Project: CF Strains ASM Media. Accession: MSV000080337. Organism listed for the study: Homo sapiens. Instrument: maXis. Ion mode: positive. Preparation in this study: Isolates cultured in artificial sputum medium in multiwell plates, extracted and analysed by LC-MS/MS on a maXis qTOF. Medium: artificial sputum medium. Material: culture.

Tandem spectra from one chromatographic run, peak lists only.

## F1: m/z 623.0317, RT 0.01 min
125.9910:5 197.9714:4 229.9239:6 246.9177:4 248.9794:4 287.9543:5 289.9420:9 291.9366:5 311.0055:7 322.2165:4 329.9604:5 331.9537:18 333.9488:4 349.9504:4 351.9567:10 373.9641:4 393.9694:15 411.9886:4 413.9744:10 415.9713:23 416.8620:4 419.3700:4 455.9851:6 456.9831:7 475.9972:19 477.9892:30 478.9845:7 495.9994:4 538.0498:4 540.0050:100 540.1007:5 541.0059:8 558.0181:26 559.0221:11 602.0199:5 623.0334:86

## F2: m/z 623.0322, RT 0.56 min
125.9923:6 146.0011:8 204.9788:7 206.9681:7 210.9223:7 212.9091:6 247.9338:6 249.9998:6 254.9968:6 274.9290:9 285.9508:7 289.9408:7 290.9296:6 292.9211:9 331.9532:10 351.9634:9 352.0325:6 353.9511:10 375.9717:7 393.9745:26 395.9652:7 413.9733:16 415.9723:12 455.9846:34 457.9850:9 475.9953:23 477.9894:50 519.9991:10 540.0044:100 541.0051:9 558.0154:51 559.0259:13 602.0229:16 618.4857:7 619.8597:8 623.0343:69

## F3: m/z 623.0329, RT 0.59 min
125.9939:6 162.9635:5 191.9569:6 226.9815:5 246.0334:6 274.9328:5 289.9443:6 290.9286:10 309.9460:6 321.0581:5 332.9958:5 333.9589:5 351.9594:11 391.9738:6 393.9718:12 413.9761:14 414.9954:5 415.9747:14 436.9765:5 437.8473:5 455.9902:18 456.7099:5 457.9876:8 475.9936:20 477.9875:45 479.7900:5 493.9937:5 496.0313:5 540.0051:100 541.0031:12 543.2685:5 558.0159:31 559.0165:7 602.0286:6 621.1630:5 623.0312:81

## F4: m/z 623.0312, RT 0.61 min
115.0619:6 125.9937:6 168.0015:8 188.0114:9 232.9238:9 268.9840:9 289.9417:7 290.9269:16 291.9431:10 310.9952:6 331.9571:12 333.9477:11 350.9537:7 351.9570:9 352.9489:6 353.9506:10 371.9700:8 374.0314:6 385.6810:7 393.9691:26 395.9759:8 411.9847:8 413.9741:7 415.9701:17 417.0147:7 455.9865:31 456.9949:7 475.9936:36 477.9868:47 494.0004:9 540.0056:84 541.0036:22 558.0160:51 559.0244:8 561.0032:9 623.0306:100

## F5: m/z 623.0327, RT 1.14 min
207.9518:7 245.9357:6 270.9092:6 271.9507:6 289.9417:9 304.0884:6 308.9398:7 329.9652:8 331.9529:8 332.8436:6 336.9507:7 349.9605:6 351.9591:11 353.9554:11 371.9725:10 391.9815:8 393.9657:19 411.0586:8 413.9797:22 414.9654:6 415.9716:11 416.9708:13 455.9887:10 457.9814:11 460.0893:6 475.9930:18 477.9905:32 540.0065:89 541.0045:7 542.0109:7 558.0171:12 559.0142:7 560.0194:7 604.5206:6 621.1658:6 623.0295:100

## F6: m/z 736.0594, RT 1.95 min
73.0433:14 115.0343:17 261.1314:11 309.1917:10 359.0042:11 385.1391:9 390.0074:6 407.9775:11 459.8636:7 492.4478:6 528.6671:8 529.8378:7 532.7978:12 554.8765:9 556.7699:6 578.3688:9 578.6939:9 578.8422:6 606.8106:5 622.0905:11 626.8990:7 629.3602:5 644.0099:100 644.1974:11 644.6773:9 645.0000:12 701.2658:7

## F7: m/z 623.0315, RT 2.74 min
125.9923:9 129.1050:7 191.9575:10 203.1020:8 203.9906:6 207.9876:7 223.1058:7 254.1561:7 269.9424:8 287.9476:9 289.9374:12 289.9953:7 290.9224:9 292.9527:7 331.9536:14 333.9543:9 351.9573:12 352.9490:7 353.9567:7 373.9637:7 393.9674:14 413.9757:15 415.9694:16 416.9538:6 454.2276:7 455.9859:18 456.9785:7 457.9789:9 470.2232:13 475.9946:25 477.9867:31 478.9785:9 540.0059:100 541.0126:15 558.0118:39 623.0331:96

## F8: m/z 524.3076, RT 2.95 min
83.9217:12 86.0971:15 87.0589:14 98.0583:12 110.0681:15 127.0885:12 129.0997:12 133.0780:16 147.0889:16 165.0996:12 183.1489:13 186.1003:16 187.0670:14 199.1116:20 202.0960:14 211.1484:20 212.1135:12 216.0983:13 217.1179:80 218.1201:23 227.0636:14 240.1142:13 244.1304:20 246.1192:21 257.1218:13 313.1996:13 314.1700:100 314.2156:12 315.1723:15 320.1577:12 329.2092:12 342.1639:36 392.1500:12 399.2157:13 441.1104:14 507.1883:15

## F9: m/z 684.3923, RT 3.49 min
86.0997:12 124.0989:6 136.0781:7 137.0803:6 147.0431:5 166.0819:8 185.1670:8 197.1258:6 217.1018:6 230.1138:100 231.1169:10 243.1349:78 244.1358:19 245.1364:6 265.0326:6 269.1519:6 301.1320:5 315.1623:6 325.1890:6 326.2473:6 329.1767:10 329.2378:6 330.1835:6 340.1841:9 356.2166:30 356.2571:6 357.2225:13 368.2378:6 427.2961:8 438.2844:6 472.2392:6 486.2079:6 499.2555:6 599.7650:6 622.0244:8 656.0579:5

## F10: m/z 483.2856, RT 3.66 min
86.0934:18 87.0978:21 91.0220:19 127.0569:21 159.1015:18 163.0395:20 166.0868:24 166.1329:22 172.0286:20 180.0833:23 182.0895:18 183.1473:17 189.1305:22 203.0973:18 211.0954:17 211.1386:17 215.1363:100 216.1419:21 222.0915:20 227.0963:25 228.1159:17 233.1270:21 238.1404:25 243.1420:29 258.1425:19 273.1384:19 312.9355:23 317.1943:17 325.1706:21 348.0316:24 351.9016:17 411.2758:26 424.2691:17 447.1802:18 466.2707:18 467.0308:21

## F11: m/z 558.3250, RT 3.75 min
73.0329:14 87.0513:13 99.9688:12 110.0700:14 129.1072:13 136.0801:14 140.0508:12 157.0968:14 159.0919:12 168.9450:17 169.0912:18 169.1363:13 172.1145:13 185.0898:13 186.1216:11 188.0684:15 188.1093:13 200.1475:12 213.0898:12 213.1246:27 223.1086:12 238.1156:15 240.1290:13 257.1276:16 261.1596:13 263.1388:71 264.1409:22 273.1677:13 306.1365:13 313.1146:15 320.0788:13 329.1758:13 344.1841:14 360.1897:100 456.2080:13 531.7783:13

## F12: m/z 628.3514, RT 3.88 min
76.9228:17 84.9921:15 129.0952:17 143.0998:22 155.0785:31 159.0914:14 166.0459:18 179.0366:14 183.0781:18 184.0705:20 196.1159:18 200.1366:18 217.1324:62 229.1550:100 230.1523:25 231.1585:16 241.0946:15 242.1494:21 261.1375:19 263.0169:16 268.0538:14 286.1760:65 298.1505:15 300.0565:14 331.1340:15 337.2259:24 344.1146:16 366.1729:15 383.2278:98 389.0340:14 444.4062:15 488.2875:16 515.1790:18 530.3018:19 549.2432:15 609.9479:18

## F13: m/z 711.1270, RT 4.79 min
130.9698:13 176.9891:9 180.0621:14 183.1077:11 207.0556:61 208.0611:9 209.0714:12 219.0214:12 225.0647:100 226.0722:31 235.1103:9 237.0345:13 238.0332:15 241.0174:9 255.0437:30 256.0437:16 263.0127:28 265.0194:9 269.0228:9 273.0509:25 281.0261:18 281.1168:13 288.0380:11 290.0273:16 299.0358:38 317.0428:33 318.0510:10 353.1783:11 375.0356:13 384.0497:37 384.6680:11 394.0649:12 461.0959:11 487.0681:18 488.0623:9 684.9888:10

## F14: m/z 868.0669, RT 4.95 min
157.0671:10 166.9102:15 180.1714:10 185.1604:11 247.0486:100 248.0496:15 298.1415:12 318.2396:11 324.0354:14 344.0997:10 372.1960:16 385.2010:13 402.7501:13 416.1116:14 456.2595:10 457.6703:17 510.7802:10 540.1638:9 543.0737:12 543.2127:13 554.2064:14 591.0480:14 592.1407:12 606.9420:10 612.7739:11 620.9646:12 643.0724:12 644.0113:51 644.9995:14 693.0246:10 699.4131:12 702.7343:10 748.8215:10 777.0312:10 792.2546:13 865.4681:11

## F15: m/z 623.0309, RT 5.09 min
168.0061:8 191.9576:5 206.9726:9 267.9449:6 289.9395:10 290.0117:6 309.9493:9 311.0046:5 329.9522:6 331.9531:13 351.9615:9 353.9619:5 354.9310:6 373.9691:7 391.9805:6 393.9750:7 395.9625:5 413.9763:11 414.9710:6 415.9731:7 416.9491:6 453.9824:5 455.9908:27 457.9821:7 475.9916:20 477.9896:28 512.4349:5 516.6194:5 538.0270:5 540.0076:91 541.0064:18 558.0165:32 559.0168:7 582.8803:5 584.8705:6 623.0306:100

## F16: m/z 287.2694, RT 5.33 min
51.9643:11 86.9811:11 88.0784:12 99.0430:10 108.9490:12 113.9899:11 116.9332:13 131.0768:13 136.9328:10 158.0581:34 158.9839:12 159.0679:100 160.0766:26 161.0710:13 167.0697:14 168.0887:13 171.0786:12 172.0749:42 172.0993:12 173.0812:21 174.0922:12 183.9642:12 184.0759:24 184.0991:11 185.0830:27 198.0905:20 199.1004:11 200.1107:11 212.1058:12 240.2341:37 242.7644:11 244.2005:10 270.1833:75 270.2361:12 271.1884:24 271.2236:10

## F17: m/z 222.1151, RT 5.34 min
107.0473:10 115.0343:9 116.0643:12 128.0540:10 134.9443:13 142.0768:6 152.0538:10 153.0526:13 164.0465:14 170.0645:15 171.0526:7 177.0977:8 179.0599:100 180.0557:14 190.9999:24 195.9936:7 197.0659:11 200.0159:13 207.0545:12 207.7960:5 209.0099:10 210.0112:11

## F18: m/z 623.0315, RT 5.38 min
99.9988:5 103.0068:6 206.9674:7 228.1251:7 243.2631:6 269.9433:6 287.9402:7 289.9422:7 299.2066:6 331.9681:8 351.9635:9 352.9358:9 353.9547:8 354.9576:6 366.6866:5 371.9759:5 373.6549:6 393.9678:16 395.9639:6 413.9776:9 415.9768:11 417.1220:6 435.9742:8 455.9897:20 464.7785:6 475.9932:22 477.9896:25 478.9928:8 493.0430:5 494.0118:6 527.2734:5 540.0048:96 541.0061:20 558.0195:29 602.0261:6 623.0293:100

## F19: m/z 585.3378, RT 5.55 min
111.0840:8 115.0428:12 123.1169:25 125.0951:13 136.0735:8 137.1143:9 145.0516:24 151.8129:9 159.0672:13 162.0695:8 176.0911:12 202.1079:19 216.0107:7 216.1235:100 217.1254:11 222.1007:8 250.9595:11 258.1492:8 281.1469:8 282.1411:7 297.1167:9 297.1952:7 324.2199:10 325.2189:10 331.1929:13 336.1594:8 371.2171:42 372.2220:17 397.2447:9 402.1732:12 404.1159:7 481.0276:9 521.2611:8 568.2348:9 583.2585:18 585.3457:31

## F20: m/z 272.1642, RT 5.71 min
61.9976:8 89.0417:9 116.0514:9 117.0600:8 123.0823:10 128.0651:8 130.0650:13 139.0507:8 140.0558:8 144.0441:10 154.0646:9 156.0788:23 156.1045:8 156.8680:8 157.0921:9 158.0596:32 159.0692:30 160.0738:10 161.0735:9 168.0835:15 171.0690:15 172.0762:31 173.0818:8 175.0625:19 180.9863:8 183.0704:46 184.0754:100 185.0808:29 186.0536:17 188.0695:8 197.0871:15 198.0909:78 200.0682:8 212.1102:15 213.1164:8 272.1667:22

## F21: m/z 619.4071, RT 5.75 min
110.9123:9 125.9892:11 164.8571:9 207.9938:8 212.1512:9 251.9557:9 255.0193:8 270.9127:9 290.9436:9 312.8762:9 328.9458:8 331.9565:9 333.9548:8 353.9518:12 393.9643:14 395.9814:9 413.9736:18 414.9544:10 435.9820:8 455.9817:12 457.9794:11 475.9949:18 477.9921:37 478.9701:10 529.2339:10 539.1486:9 540.0037:100 540.1229:8 541.0056:11 558.0200:31 558.1063:11 585.3743:8 612.2581:8 613.3407:9 617.3250:9 619.4013:18

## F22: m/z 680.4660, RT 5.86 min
113.0643:20 142.9501:21 164.9286:23 185.0091:19 186.0814:22 189.0133:22 202.8937:30 278.9416:17 279.1246:29 314.9824:28 318.0734:22 339.1474:21 345.9352:19 359.1172:28 364.9380:20 396.8165:21 424.7162:19 433.2138:22 437.0369:18 483.1228:17 508.9763:21 510.9291:18 515.3284:24 532.7977:19 544.7341:28 590.9714:20 602.4554:28 609.8651:19 619.1488:19 620.1780:22 621.1982:19 622.0264:27 624.9246:22 627.2574:19 664.5015:22 680.4635:100

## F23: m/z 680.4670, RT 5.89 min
68.0567:57 97.0686:53 110.0722:49 151.0056:39 161.0936:43 176.9600:49 202.1043:49 216.0953:49 223.0585:43 240.2465:56 246.0396:60 268.8648:39 283.2238:54 289.0071:43 341.2186:44 366.2937:34 374.1238:43 432.2209:39 433.0479:35 437.1861:48 441.0058:48 450.7181:56 453.1839:53 454.1925:60 457.3345:39 466.8979:100 468.3380:41 493.7008:45 500.9177:35 549.8583:53 565.1686:47 590.9708:49 622.0250:84 623.0222:41 628.5170:44 680.4631:91

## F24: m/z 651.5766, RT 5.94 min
120.0794:7 158.9160:7 159.0914:9 226.9645:6 271.0038:7 277.2439:7 287.8759:8 292.0971:12 294.0266:9 298.8832:9 305.1185:9 310.9518:6 324.3395:8 326.2684:6 336.1225:9 336.9029:10 337.2827:100 337.3346:8 338.2820:23 338.3310:9 340.2856:9 347.0892:5 380.8863:6 413.2657:15 436.8741:6 439.1248:6 439.8333:6 440.1835:9 479.4893:8 489.1133:8 504.9875:6 519.3425:7 528.1453:6 541.2036:8 545.1369:7 649.4648:6

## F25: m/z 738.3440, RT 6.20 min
119.0816:5 136.0108:4 155.1373:6 177.1319:4 201.1220:4 235.1498:5 244.1412:4 278.1516:5 304.1299:5 321.8777:4 325.3356:5 401.1917:4 419.0526:4 437.1918:100 437.2774:5 438.1962:30 438.2844:4 439.1971:6 439.3708:5 474.2543:4 483.7428:6 543.2868:4 546.9487:4 586.8558:6 587.0292:5 614.6452:4 641.0828:4 641.2438:5 643.9836:4 644.0219:9 701.1806:4 703.9310:4 707.0250:5 735.2518:4 735.4243:5 735.5968:5

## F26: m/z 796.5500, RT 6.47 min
151.0105:11 157.0446:12 164.0081:16 173.1045:16 184.0746:17 201.1248:17 213.0117:16 325.2770:14 326.2756:16 331.2170:12 371.1689:15 411.1228:15 415.1916:15 437.1723:15 446.2350:16 451.1742:12 457.2323:12 461.2164:15 507.2371:12 510.2751:21 521.0292:13 526.1053:13 537.5244:17 539.0555:16 551.7802:15 604.1195:12 611.2641:16 618.2134:11 624.1537:16 759.0774:14 780.0040:12 793.5027:23 794.3429:15 794.4717:12 794.8808:13 796.5429:100

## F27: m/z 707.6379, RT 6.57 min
162.0536:4 175.0637:4 184.0720:8 199.0693:4 207.1371:5 248.9164:4 255.9816:4 308.9185:4 309.3764:4 313.2761:5 321.0329:5 325.2781:4 325.3710:4 337.2678:5 343.3330:6 363.2571:4 363.3019:10 364.3022:5 365.3123:100 365.3689:4 366.3170:30 366.3704:4 367.2547:6 367.3274:4 368.6852:4 432.0636:4 454.2786:4 464.8381:5 475.3109:4 479.2672:4 501.1309:4 538.4832:5 563.5042:7 564.6437:5 622.6794:4 627.1966:5

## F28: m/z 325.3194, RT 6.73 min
82.0653:13 92.0452:11 95.0850:11 97.0754:8 99.0428:8 117.0878:7 118.9232:14 123.0799:12 128.0952:11 134.9925:11 136.9279:10 137.0326:11 137.0907:7 155.0703:8 160.0631:9 160.0832:10 161.1615:7 170.0605:7 172.0728:9 180.0458:7 181.1625:8 184.0771:9 186.0891:13 196.0766:10 210.0913:9 221.0941:11 224.1134:8 255.2790:11 256.2773:10 266.2827:9 271.1804:8 307.3174:11 308.2932:14 308.3177:8 308.7087:7 325.3192:100

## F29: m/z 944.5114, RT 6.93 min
85.0259:15 99.0449:13 111.0440:29 129.0539:27 135.0412:13 135.1190:16 147.0648:15 148.0716:23 153.1268:48 154.1214:15 163.0599:13 171.0992:14 171.1381:61 172.1402:23 189.1486:79 190.1581:25 193.0905:21 221.0755:14 225.0729:16 239.0897:74 251.1057:13 257.0967:28 259.1113:16 275.1130:31 293.1217:100 294.1250:24 341.2685:49 359.2785:49 360.2841:15 361.2936:13 367.1473:18 385.1442:18 403.1680:13 451.2968:16 522.3870:13 673.3745:15

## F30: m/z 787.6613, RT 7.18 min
93.9122:9 151.1473:6 155.0110:7 184.0749:100 185.0770:11 222.1094:6 298.2136:9 331.2749:6 337.0453:9 339.2934:8 352.2561:8 353.2940:7 354.3111:9 356.3683:6 363.1625:6 395.3957:7 397.9810:8 426.2614:10 435.1102:7 489.1310:8 498.1274:6 509.2986:7 527.2732:6 537.4921:8 538.2805:6 605.5481:14 610.3307:6 642.7145:6 647.5565:6 654.6832:6 655.3598:6 666.4749:7 679.4854:7 725.5440:6 742.2810:6 747.0981:8
